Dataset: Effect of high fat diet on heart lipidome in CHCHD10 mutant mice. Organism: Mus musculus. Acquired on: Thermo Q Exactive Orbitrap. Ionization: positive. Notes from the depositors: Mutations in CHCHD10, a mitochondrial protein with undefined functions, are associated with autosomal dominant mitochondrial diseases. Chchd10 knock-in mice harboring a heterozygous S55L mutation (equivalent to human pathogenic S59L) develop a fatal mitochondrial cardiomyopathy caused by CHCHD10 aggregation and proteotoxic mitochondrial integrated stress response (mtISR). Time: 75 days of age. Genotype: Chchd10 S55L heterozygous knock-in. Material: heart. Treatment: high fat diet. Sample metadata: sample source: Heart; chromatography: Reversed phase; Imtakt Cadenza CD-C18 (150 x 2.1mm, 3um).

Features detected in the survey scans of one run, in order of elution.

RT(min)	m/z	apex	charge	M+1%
16.51	862.557	1.1e6	1	64
16.51	775.543	9.5e5	-	-
16.51	741.560	7.3e5	-	-
16.53	754.534	1.3e6	-	-
16.53	861.536	7.7e5	-	-
16.55	766.574	5.2e6	1	56
16.55	746.512	3.7e6	1	57
16.55	864.571	8.2e5	-	-
16.57	820.522	4.7e6	1	48
16.57	740.557	2.0e6	-	-
16.57	793.556	1.3e6	-	-
16.59	577.518	2.9e6	1	40
16.59	787.581	2.4e6	-	-
16.59	784.514	1.9e6	-	-
16.59	742.660	1.4e6	-	-
16.65	863.561	1.9e6	-	-
16.65	783.151	7.1e5	-	-
16.68	341.305	4.1e6	1	18
16.68	850.559	3.1e6	1	57
16.68	925.516	2.5e6	-	-
16.72	808.522	5.8e6	1	46
16.72	645.545	4.9e6	1	41
16.72	831.569	1.9e6	-	-
16.72	361.273	1.6e6	-	-
16.74	988.683	3.2e6	1	57
16.74	583.324	3.0e6	-	-
16.74	603.292	1.5e6	-	-
16.74	869.553	1.5e6	-	-
16.74	733.523	7.8e5	-	-
16.74	733.590	6.6e5	-	-
16.76	768.589	1.8e6	-	-
16.78	734.510	2.5e6	-	-
16.80	820.583	5.5e6	1	52
16.80	802.595	1.0e6	-	-
16.82	786.503	5.4e6	1	57
16.82	913.580	4.3e6	1	52
16.82	830.565	3.5e6	-	-
16.82	876.573	3.3e6	1	57
16.82	898.580	2.9e6	1	51
16.84	860.615	2.3e6	1	59
16.84	865.642	1.7e6	1	61
16.86	728.522	1.4e6	-	-
16.86	754.576	1.4e6	-	-
16.86	388.342	8.5e5	-	-
16.87	812.517	4.8e6	-	-
16.87	742.575	2.1e6	1	62
16.89	891.656	1.7e6	-	-
16.95	762.528	1.5e6	-	-
16.97	774.544	3.2e6	-	-
16.99	796.525	3.3e6	-	-
16.99	722.512	3.2e6	-	-
17.01	794.586	2.4e6	-	-
17.05	758.436	4.2e6	-	-
17.05	731.595	2.8e6	-	-
17.05	723.516	2.6e6	-	-
17.05	759.125	1.8e6	-	-
17.07	784.681	5.2e6	-	-
17.07	551.502	1.1e6	-	-
17.08	885.547	3.1e6	-	-
17.12	846.598	1.8e6	-	-
17.14	751.541	2.3e6	-	-
17.16	826.561	4.5e6	1	47
17.16	700.233	1.6e6	-	-
17.16	701.234	1.2e6	-	-
17.18	771.515	3.4e6	1	54
17.20	822.542	3.9e6	1	58
17.20	909.544	1.6e6	-	-
17.20	874.582	1.3e6	-	-
17.20	886.549	1.0e6	-	-
17.20	842.638	9.1e5	-	-
17.22	531.407	2.3e6	-	-
17.26	804.549	1.4e6	-	-
17.26	727.573	1.4e6	-	-
17.26	907.594	1.1e6	-	-
17.26	856.584	1.1e6	-	-
17.26	910.552	8.9e5	-	-
17.28	724.528	3.5e6	-	-
17.28	690.508	1.4e6	-	-
17.28	710.512	1.1e6	-	-
17.28	1089.751	9.9e5	-	-
17.28	768.590	8.6e5	-	-
17.28	532.411	6.8e5	-	-
17.28	734.563	6.6e5	-	-
17.28	778.573	4.0e5	-	-
17.30	774.544	1.3e6	-	-
17.30	778.475	1.2e6	1	63
17.31	599.503	6.0e6	1	39
17.31	820.547	3.3e6	1	44
17.31	814.570	3.0e6	1	54
17.31	778.535	1.6e6	-	-
17.31	841.642	1.4e6	-	-
17.31	846.540	1.1e6	-	-
17.31	811.534	8.7e5	-	-
17.33	725.531	2.1e6	-	-
17.33	862.619	1.1e6	-	-
17.35	830.567	5.8e6	1	42
17.35	698.511	1.4e6	-	-
17.37	682.560	8.8e5	-	-
17.39	690.543	2.9e6	1	34
17.39	700.572	2.7e6	1	34
17.39	867.656	2.2e6	1	44
17.39	779.541	1.0e6	-	-
17.41	804.493	1.7e6	-	-
17.41	499.521	1.3e6	-	-
17.43	785.528	2.1e6	-	-
17.43	745.558	1.4e6	-	-
17.43	776.598	1.1e6	-	-
17.43	736.529	7.7e5	-	-
17.45	653.550	5.8e6	1	45
17.45	749.616	5.0e6	1	41
17.45	850.558	2.3e6	1	51
17.45	784.466	1.0e6	-	-
17.45	846.598	1.0e6	-	-
17.47	913.579	3.6e6	1	46
17.47	912.564	3.4e6	-	-
17.49	767.650	1.9e6	-	-
17.49	749.581	8.5e5	-	-
17.49	732.607	4.9e5	-	-
17.51	716.557	2.5e6	-	-
17.51	341.305	7.8e5	-	-
17.53	911.561	5.8e6	-	-
17.53	372.319	1.1e6	-	-
17.53	804.527	7.8e5	-	-
17.53	492.477	7.7e5	-	-
17.54	766.647	3.4e6	-	-
17.54	775.592	2.2e6	-	-
17.54	927.534	9.8e5	-	-
17.54	651.533	3.8e5	-	-
17.56	804.588	4.9e6	1	56
17.56	797.528	2.0e6	-	-
17.56	388.342	6.9e5	-	-
17.58	818.568	1.6e6	1	67
17.58	918.688	1.6e6	1	56
17.58	738.621	1.5e6	-	-
17.58	576.571	1.2e6	-	-
17.58	554.477	7.0e5	-	-
17.60	756.635	3.8e6	1	38
17.60	792.665	2.3e6	1	45
17.60	754.477	1.2e6	-	-
17.60	820.581	1.1e6	-	-
17.60	1191.773	1.1e6	1	88
17.60	762.544	7.6e5	-	-
17.60	844.618	6.5e5	-	-
17.60	429.372	6.3e5	-	-
17.62	738.504	5.9e6	1	44
17.62	774.590	4.2e6	-	-
17.62	918.606	2.0e6	1	72
17.62	641.550	1.9e6	1	51
17.62	901.579	1.1e6	1	68
17.62	586.438	1.1e6	-	-
17.62	856.570	8.8e5	-	-
17.62	864.570	8.3e5	-	-
17.62	806.600	5.5e5	-	-
17.62	339.289	3.9e5	-	-
17.64	817.642	1.3e6	1	47
17.64	848.614	9.2e5	-	-
17.66	886.630	2.0e6	-	-
17.68	786.482	3.5e6	1	40
17.68	756.552	8.3e5	-	-
17.68	780.586	4.8e5	-	-
17.70	385.273	3.3e6	1	30
17.70	747.601	2.6e6	-	-
17.70	749.473	2.2e6	-	-
17.70	882.586	1.1e6	-	-
17.72	518.493	4.2e6	1	45
17.72	849.648	3.6e6	1	67
17.72	508.282	3.2e6	1	31
17.72	536.504	3.1e6	1	56
17.72	526.293	2.3e6	-	-
17.72	804.552	2.0e6	1	57
17.72	887.633	1.1e6	-	-
17.74	364.261	1.8e6	-	-
17.75	843.657	1.5e6	1	74
17.75	805.643	9.1e5	-	-
17.77	829.640	8.1e5	-	-
17.77	807.638	7.9e5	-	-
17.77	527.296	6.6e5	-	-
17.79	920.599	3.7e6	1	58
17.79	633.523	3.3e6	-	-
17.79	860.541	1.1e6	-	-
17.79	780.633	8.3e5	-	-
17.79	780.492	8.0e5	-	-
17.79	390.276	7.9e5	-	-
17.81	718.573	5.3e6	1	52
17.81	875.661	2.0e6	-	-
17.81	812.499	1.8e6	1	72
17.85	954.607	1.2e6	-	-
17.85	391.283	8.6e5	-	-
17.87	764.554	1.2e6	-	-
17.87	754.538	1.2e6	-	-
17.89	832.586	3.0e6	-	-
17.93	591.534	2.6e6	1	35
17.95	814.613	1.5e6	-	-
17.97	835.238	1.7e6	-	-
17.97	874.555	1.6e6	-	-
18.00	625.519	2.6e6	-	-
18.00	692.523	1.6e6	-	-
18.02	800.556	2.6e6	1	71
18.02	609.525	1.4e6	-	-
18.04	710.560	5.8e6	-	-
18.04	873.556	3.4e6	-	-
18.04	570.547	3.3e6	1	39
18.04	651.534	1.9e6	-	-
18.06	780.591	2.9e6	-	-
18.06	788.516	2.1e6	-	-
18.06	771.511	1.1e6	-	-
18.06	604.537	9.3e5	-	-
18.10	872.553	4.7e6	-	-
18.10	733.547	2.3e6	-	-
18.10	791.577	1.5e6	-	-
18.10	652.537	1.0e6	-	-
18.10	703.576	7.7e5	-	-
18.10	602.524	4.1e5	-	-
18.12	372.318	1.2e6	-	-
18.12	807.572	9.7e5	-	-
18.14	848.613	1.7e6	-	-
18.14	628.539	1.3e6	-	-
18.16	806.604	3.4e6	1	63
18.16	762.483	1.8e6	-	-
18.16	782.603	1.0e6	-	-
18.16	547.399	8.3e5	-	-
18.18	508.581	4.8e6	1	43
18.18	762.541	4.0e6	1	58
18.18	484.282	1.6e6	-	-
18.18	862.557	1.3e6	-	-
18.18	719.605	1.2e6	-	-
18.20	862.630	5.7e6	1	56
18.20	825.646	1.9e6	-	-
18.20	361.273	1.2e6	-	-
18.21	896.599	3.6e6	1	67
18.21	780.552	3.6e6	1	59
18.21	583.508	3.5e6	1	49
18.21	735.484	1.7e6	-	-
18.21	502.293	1.6e6	-	-
18.21	364.261	1.3e6	-	-
18.23	735.659	1.6e6	-	-
18.23	890.655	1.6e6	-	-
18.23	730.539	1.5e6	-	-
18.25	818.567	2.6e6	1	55
18.25	606.508	1.4e6	-	-
18.27	609.524	3.2e6	1	45
18.27	930.606	1.8e6	-	-
18.29	798.542	3.2e6	-	-
18.29	864.573	1.5e6	-	-
18.29	495.526	1.3e6	-	-
18.31	512.530	4.4e6	-	-
18.31	753.586	2.0e6	-	-
18.33	780.588	3.0e6	-	-
18.37	848.557	3.3e6	-	-
18.37	530.541	3.1e6	-	-
18.44	900.594	5.3e6	1	67
18.44	810.746	4.6e6	1	51
18.44	1087.738	2.9e6	-	-
18.44	848.613	2.3e6	-	-
18.44	809.989	1.3e6	-	-
18.46	369.351	2.1e6	-	-
18.48	631.565	5.5e6	-	-
18.48	908.623	4.5e6	1	41
18.48	862.631	4.3e6	-	-
18.48	858.596	1.6e6	-	-
18.50	821.623	3.6e6	-	-
18.50	891.594	2.5e6	-	-
18.50	806.567	2.5e6	-	-
18.50	879.656	2.4e6	-	-
18.54	770.605	5.5e6	1	59
18.54	742.572	2.6e6	-	-
18.54	830.506	2.6e6	-	-
18.56	759.572	2.5e6	-	-
18.58	893.672	4.9e6	1	58
18.73	579.536	1.2e6	-	-
18.75	876.592	3.7e6	-	-
18.81	692.520	4.0e6	-	-
18.81	780.549	3.9e6	-	-
18.81	781.559	3.3e6	-	-
18.81	806.570	3.1e6	-	-
18.83	824.554	5.0e6	-	-
18.83	702.545	2.7e6	-	-
18.84	682.538	4.7e6	1	39
18.84	577.519	3.0e6	-	-
18.86	809.649	4.2e6	-	-
18.88	782.568	4.4e6	1	52
18.88	631.567	2.3e6	-	-
18.88	513.537	1.8e6	-	-
18.88	736.575	1.8e6	-	-
18.90	341.305	7.3e5	-	-
18.92	806.508	2.4e6	1	65
18.92	784.664	1.6e6	-	-
18.94	1048.824	1.9e6	-	-
18.94	807.572	1.6e6	-	-
18.96	738.543	5.9e6	1	46
18.96	855.657	3.0e6	-	-
18.98	768.417	1.8e6	-	-
19.00	653.550	2.8e6	1	34
19.02	791.612	3.8e6	-	-
19.02	858.597	1.6e6	1	48
19.04	764.560	5.0e6	1	50
19.05	777.641	2.9e6	1	66
19.05	728.602	2.1e6	-	-
19.07	627.510	8.5e5	-	-
19.09	786.502	2.3e6	-	-
19.09	850.571	1.8e6	-	-
19.09	816.549	1.1e6	-	-
19.09	841.576	6.1e5	-	-
19.11	787.679	2.8e6	-	-
19.11	817.630	1.3e6	-	-
19.13	513.537	1.1e6	-	-
19.15	782.512	2.7e6	1	65
19.15	372.319	1.4e6	-	-
19.17	797.655	5.2e6	1	50
19.19	829.677	5.7e6	1	56
19.21	392.292	1.2e6	-	-
19.23	831.653	2.6e6	1	63
19.23	745.666	1.1e6	-	-
19.23	775.546	9.0e5	-	-
19.25	635.540	5.2e6	1	61
19.25	755.566	3.7e6	-	-
19.25	877.676	2.6e6	1	64
19.25	714.544	2.2e6	-	-
19.25	766.571	2.1e6	1	38
19.25	611.540	1.6e6	-	-
19.25	522.598	5.1e5	-	-
19.27	1004.796	3.0e6	1	51
19.27	385.273	2.2e6	-	-
19.27	868.601	1.2e6	-	-
19.27	547.472	1.0e6	-	-
19.28	780.572	5.2e6	-	-
19.28	508.282	1.6e6	-	-
19.30	888.646	2.5e6	1	73
19.30	774.545	2.3e6	-	-
19.30	790.565	1.3e6	-	-
19.32	684.555	4.6e6	1	45
19.32	727.548	9.1e5	-	-
19.34	808.620	9.1e5	-	-
19.34	736.573	8.2e5	-	-
19.36	586.518	1.0e6	-	-
19.36	651.536	3.9e5	-	-
19.38	876.586	1.7e6	-	-
19.40	532.411	8.6e5	-	-
19.40	574.492	3.8e5	-	-
19.42	766.611	6.0e6	1	50
19.42	690.577	1.6e6	-	-
19.42	881.675	1.3e6	1	68
19.42	849.584	1.2e6	-	-
19.42	867.595	9.8e5	-	-
19.42	848.650	9.7e5	-	-
19.42	805.594	8.5e5	-	-
19.42	311.258	4.6e5	-	-
19.44	895.691	2.6e6	1	77
19.44	812.693	1.6e6	-	-
19.44	812.550	1.0e6	-	-
19.44	844.652	8.1e5	-	-
19.44	742.537	8.1e5	-	-
19.46	764.559	3.6e6	1	42
19.46	832.521	2.8e6	1	50
19.46	573.488	1.7e6	-	-
19.46	591.498	9.2e5	-	-
19.46	872.690	7.5e5	-	-
19.46	629.513	4.8e5	-	-
19.48	759.575	3.1e6	-	-
19.48	388.342	7.1e5	-	-
19.49	629.550	3.5e6	1	54
19.49	786.540	1.9e6	-	-
19.49	613.555	6.9e5	-	-
19.51	524.577	1.6e6	1	34
19.51	633.581	8.6e5	-	-
19.53	531.408	2.4e6	-	-
19.53	391.284	7.9e5	-	-
19.53	832.583	7.8e5	-	-
19.55	732.553	5.8e6	1	49
19.55	960.768	3.9e6	1	60
19.55	639.496	2.3e6	1	40
19.57	676.526	5.8e6	1	47
19.57	736.544	5.3e6	1	46
19.57	723.510	4.4e6	1	54
19.57	716.596	2.4e6	1	39
19.57	708.512	2.0e6	-	-
19.57	748.562	1.9e6	-	-
19.57	738.583	1.5e6	-	-
19.57	722.528	1.4e6	-	-
19.57	848.271	1.3e6	-	-
19.57	339.289	8.8e5	-	-
19.59	918.684	4.5e6	1	54
19.59	502.292	1.2e6	-	-
19.59	361.273	1.1e6	-	-
19.61	611.540	3.5e6	1	58
19.61	800.554	3.2e6	-	-
19.61	484.282	1.5e6	-	-
19.63	607.390	1.7e6	-	-
19.67	473.398	3.1e6	-	-
19.67	788.798	2.7e6	-	-
19.69	810.635	1.1e6	-	-
19.71	742.612	1.8e6	-	-
19.72	826.572	5.2e6	1	51
19.72	800.104	2.5e6	-	-
19.72	490.425	2.1e6	-	-
19.74	781.623	3.2e6	-	-
19.74	788.369	1.9e6	-	-
19.76	844.606	3.3e6	-	-
19.76	890.662	1.4e6	-	-
19.78	540.534	1.4e6	-	-
